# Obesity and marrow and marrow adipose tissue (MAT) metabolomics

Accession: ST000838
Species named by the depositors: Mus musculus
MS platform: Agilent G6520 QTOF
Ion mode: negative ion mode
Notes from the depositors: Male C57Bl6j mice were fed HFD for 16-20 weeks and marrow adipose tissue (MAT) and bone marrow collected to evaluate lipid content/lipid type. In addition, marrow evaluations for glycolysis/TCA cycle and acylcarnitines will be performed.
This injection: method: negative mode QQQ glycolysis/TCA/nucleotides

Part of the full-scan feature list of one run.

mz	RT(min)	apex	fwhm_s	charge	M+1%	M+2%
461.365	1.52	9.1e3	5	1	35	-
584.361	1.67	1.6e4	7	-	-	-
581.349	1.67	8.9e3	6	-	-	-
530.304	1.80	1.7e5	14	1	27	36
556.325	1.80	8.7e4	18	1	28	-
558.332	1.80	5.9e4	15	1	28	27
480.311	1.80	1.7e4	32	1	29	-
554.344	1.82	1.9e5	23	1	27	-
582.377	1.82	4.9e4	22	1	34	-
578.344	1.82	4.8e4	24	1	30	-
580.354	1.82	4.0e4	24	1	34	-
816.577	1.90	2.5e5	11	1	48	62
844.607	1.90	1.3e5	10	1	50	37
840.577	1.90	1.0e5	10	1	49	-
842.587	1.90	9.3e4	10	1	47	-
792.538	1.90	6.5e4	14	-	-	-
820.573	1.90	6.4e4	12	1	42	30
761.583	1.90	6.2e4	13	1	48	32
868.607	1.90	5.2e4	11	-	-	-
794.545	1.90	4.7e4	15	1	47	30
866.589	1.90	2.9e4	11	1	51	-
869.624	1.90	2.8e4	10	-	-	-
864.579	1.90	2.6e4	11	1	51	-
737.538	1.90	2.1e4	15	1	48	50
742.544	1.90	1.4e4	16	1	50	-
790.575	1.90	1.1e4	12	1	64	-
826.592	1.90	9.5e3	12	1	51	79
832.599	1.90	8.4e3	7	-	-	-
892.609	1.90	8.4e3	10	1	58	68
733.547	1.90	7.7e3	14	-	-	-
765.564	1.90	7.6e3	14	-	-	-
802.571	1.90	7.3e3	13	1	55	96
870.620	1.92	2.8e4	9	-	-	-
871.672	1.92	1.9e4	10	1	57	-
789.592	1.92	1.4e4	13	-	-	-
759.570	1.92	1.4e4	14	1	47	-
814.560	1.92	1.3e4	12	-	-	-
838.564	1.92	1.2e4	11	1	52	-
860.619	1.92	1.1e4	10	-	-	-
780.561	1.92	1.1e4	13	1	59	-
